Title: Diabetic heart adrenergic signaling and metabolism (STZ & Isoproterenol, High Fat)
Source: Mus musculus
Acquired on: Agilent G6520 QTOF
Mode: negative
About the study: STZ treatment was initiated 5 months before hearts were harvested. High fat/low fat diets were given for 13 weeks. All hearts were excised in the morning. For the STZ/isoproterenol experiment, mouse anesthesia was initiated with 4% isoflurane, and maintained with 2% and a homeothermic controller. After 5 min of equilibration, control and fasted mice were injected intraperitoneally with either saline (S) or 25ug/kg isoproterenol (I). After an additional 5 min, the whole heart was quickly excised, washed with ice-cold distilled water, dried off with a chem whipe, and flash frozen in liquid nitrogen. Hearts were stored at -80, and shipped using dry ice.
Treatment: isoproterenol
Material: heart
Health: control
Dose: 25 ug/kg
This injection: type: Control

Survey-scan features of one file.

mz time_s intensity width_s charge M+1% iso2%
289.049 10 7.7e2 5 - - -
684.567 14 1.1e3 11 - - -
846.567 16 9.5e2 11 - - -
700.520 16 9.1e2 9 - - -
256.223 17 1.2e3 8 - - -
331.253 21 1.0e3 42 - - -
233.033 22 8.5e2 35 - - -
247.031 24 1.2e3 14 - - -
247.034 27 1.3e3 48 - - -
600.210 27 8.7e2 23 - - -
821.589 27 8.2e2 41 - - -
847.597 28 7.8e2 20 - - -
232.912 29 7.8e2 58 - - -
136.928 31 7.8e2 20 - - -
565.519 33 1.1e3 55 - - -
700.504 34 1.2e3 6 - - -
726.516 35 1.1e3 6 1 74 -
289.046 35 1.0e3 12 - - -
247.030 36 1.4e3 11 - - -
208.060 39 9.0e2 21 - - -
253.208 42 8.0e2 11 - - -
726.519 43 1.2e3 62 - - -
817.538 43 8.5e2 27 - - -
749.501 43 7.7e2 18 - - -
136.929 46 7.9e2 25 - - -
177.031 46 7.7e2 6 - - -
275.095 48 8.3e2 10 - - -
331.254 52 1.1e3 14 - - -
676.458 54 1.5e3 34 - - -
289.047 54 9.7e2 9 - - -
123.999 56 7.8e2 7 - - -
748.501 57 1.2e3 56 - - -
331.250 59 1.2e3 8 - - -
465.106 59 9.8e2 7 - - -
763.484 59 7.8e2 21 - - -
248.963 62 1.1e3 17 - - -
325.018 62 8.0e2 61 - - -
271.087 64 1.0e3 69 - - -
817.531 66 9.6e2 32 - - -
442.118 67 1.5e3 66 - - -
